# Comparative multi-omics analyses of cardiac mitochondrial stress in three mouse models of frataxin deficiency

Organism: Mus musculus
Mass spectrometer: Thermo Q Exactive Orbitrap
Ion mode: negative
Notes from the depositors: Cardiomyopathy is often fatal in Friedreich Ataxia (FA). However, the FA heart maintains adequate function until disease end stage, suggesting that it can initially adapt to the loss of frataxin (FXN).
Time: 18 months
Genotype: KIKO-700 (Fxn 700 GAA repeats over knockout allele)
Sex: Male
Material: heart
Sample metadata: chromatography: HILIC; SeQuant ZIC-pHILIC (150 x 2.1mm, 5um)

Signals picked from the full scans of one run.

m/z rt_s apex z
124.007 632 3.1e8 1
249.022 632 3.5e7 1
125.010 632 7.1e6 1
79.957 632 1.7e6 -
117.019 632 1.4e6 -
88.040 632 1.2e6 -
88.004 632 1.1e6 -
116.035 632 6.2e5 -
112.053 632 1.7e5 -
125.004 633 1.1e6 1
936.600 633 2.2e5 -
106.981 633 2.0e5 -
124.003 634 2.3e6 -
124.003 634 1.6e6 -
124.016 634 3.9e5 -
250.020 634 3.5e5 -
146.065 636 2.7e6 1
127.051 636 1.6e6 1
123.969 636 6.1e5 -
875.093 636 3.7e5 1
109.041 636 3.4e5 -
403.555 636 2.8e5 2
125.035 636 1.9e5 -
145.062 637 4.7e7 1
89.024 637 7.4e6 -
75.009 637 6.8e5 -
270.076 638 6.1e5 -
382.074 638 1.5e5 -
146.059 639 3.5e5 -
128.035 640 7.4e6 -
145.057 640 2.2e5 -
89.024 643 6.5e6 -
74.025 645 2.4e6 -
119.976 645 2.8e5 -
271.004 646 5.9e5 -
468.139 646 3.2e5 1
181.038 647 3.4e5 -
133.014 647 1.9e5 -
308.099 647 1.7e5 -
135.030 649 7.4e5 1
145.014 649 3.6e5 -
137.986 649 1.8e5 -
379.101 650 1.1e6 1
179.056 650 5.0e5 1
787.115 650 3.7e5 1
294.083 650 3.6e5 1
181.966 650 2.4e5 -
131.046 651 8.9e6 1
74.025 651 6.7e6 -
662.101 651 1.5e6 1
113.036 651 8.2e5 1
114.019 651 5.4e5 -
167.023 651 2.2e5 -
166.029 651 1.9e5 -
209.030 651 1.4e5 -
698.078 652 1.1e6 1
540.053 652 7.7e5 1
173.009 652 7.7e5 1
576.030 652 3.9e5 1
226.996 652 2.8e5 -
111.020 652 2.5e5 -
211.001 652 1.3e5 -
331.072 652 1.3e5 -
89.024 654 5.6e6 -
195.051 654 1.9e6 1
146.046 654 3.3e5 -
720.060 654 1.9e5 1
74.025 655 6.8e6 1
208.934 655 1.8e6 -
210.931 655 7.4e5 -
116.035 655 5.8e5 -
99.009 655 2.2e5 -
96.970 656 2.2e6 1
318.076 656 1.4e6 1
154.062 656 3.8e5 -
130.957 656 3.5e5 -
209.934 656 1.9e5 -
132.954 656 1.6e5 -
104.035 657 3.7e6 1
165.040 657 1.8e6 1
134.895 657 1.0e6 -
377.085 657 8.7e5 1
147.030 657 8.1e5 -
225.099 657 7.1e5 1
136.891 657 3.3e5 -
305.045 657 2.6e5 -
72.993 657 1.4e5 -
254.882 657 1.4e5 -
214.048 659 1.4e6 1
92.928 659 1.8e5 -
80.917 660 3.4e5 -
210.065 660 3.2e5 -
78.919 660 3.1e5 -
161.009 660 1.6e5 -
74.025 661 5.1e6 -
174.088 661 1.8e6 1
424.033 661 5.3e5 1
131.082 661 4.9e5 1
360.087 661 1.8e5 1
75.009 662 6.9e5 -
